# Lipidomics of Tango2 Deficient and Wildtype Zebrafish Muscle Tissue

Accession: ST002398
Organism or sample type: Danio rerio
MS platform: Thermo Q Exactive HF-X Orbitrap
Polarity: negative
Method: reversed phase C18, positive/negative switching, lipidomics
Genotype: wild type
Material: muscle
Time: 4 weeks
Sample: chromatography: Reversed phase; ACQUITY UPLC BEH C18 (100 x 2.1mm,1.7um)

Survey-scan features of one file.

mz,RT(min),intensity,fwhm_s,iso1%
760.801,15.15,1.8e5,5,-
822.084,15.15,1.7e5,11,-
1427.995,15.17,5.7e5,39,-
864.543,15.17,4.5e5,29,-
855.093,15.17,2.6e5,29,-
1504.029,15.17,2.6e5,7,-
519.025,15.17,2.2e5,60,-
381.015,15.17,2.2e5,21,-
283.000,15.17,2.1e5,38,-
554.841,15.17,1.9e5,11,-
379.000,15.17,1.8e5,13,-
423.007,15.19,2.4e5,20,-
1424.969,15.19,1.6e5,8,-
878.079,15.21,2.9e5,28,-
862.616,15.23,1.4e6,31,-
1430.011,15.23,3.5e5,47,-
839.090,15.23,3.2e5,23,-
793.066,15.23,2.1e5,24,-
298.994,15.23,1.9e5,35,-
355.000,15.23,1.8e5,8,-
389.005,15.23,1.6e5,7,-
385.009,15.26,3.6e5,64,-
206.972,15.26,2.0e5,24,-
283.264,15.26,1.6e5,23,-
513.017,15.26,1.6e5,13,-
218.879,15.28,9.3e5,27,-
861.617,15.28,2.8e5,9,-
344.996,15.28,2.6e5,190,-
864.563,15.28,2.3e5,15,-
923.165,15.28,2.1e5,24,-
308.997,15.28,1.9e5,20,-
437.022,15.28,1.6e5,19,-
299.866,15.30,8.1e5,216,-
481.009,15.30,3.6e5,210,-
861.055,15.30,3.5e5,43,-
361.009,15.30,2.6e5,79,-
792.554,15.30,2.2e5,11,-
228.969,15.30,1.9e5,31,-
269.002,15.30,1.8e5,11,-
315.007,15.30,1.8e5,17,-
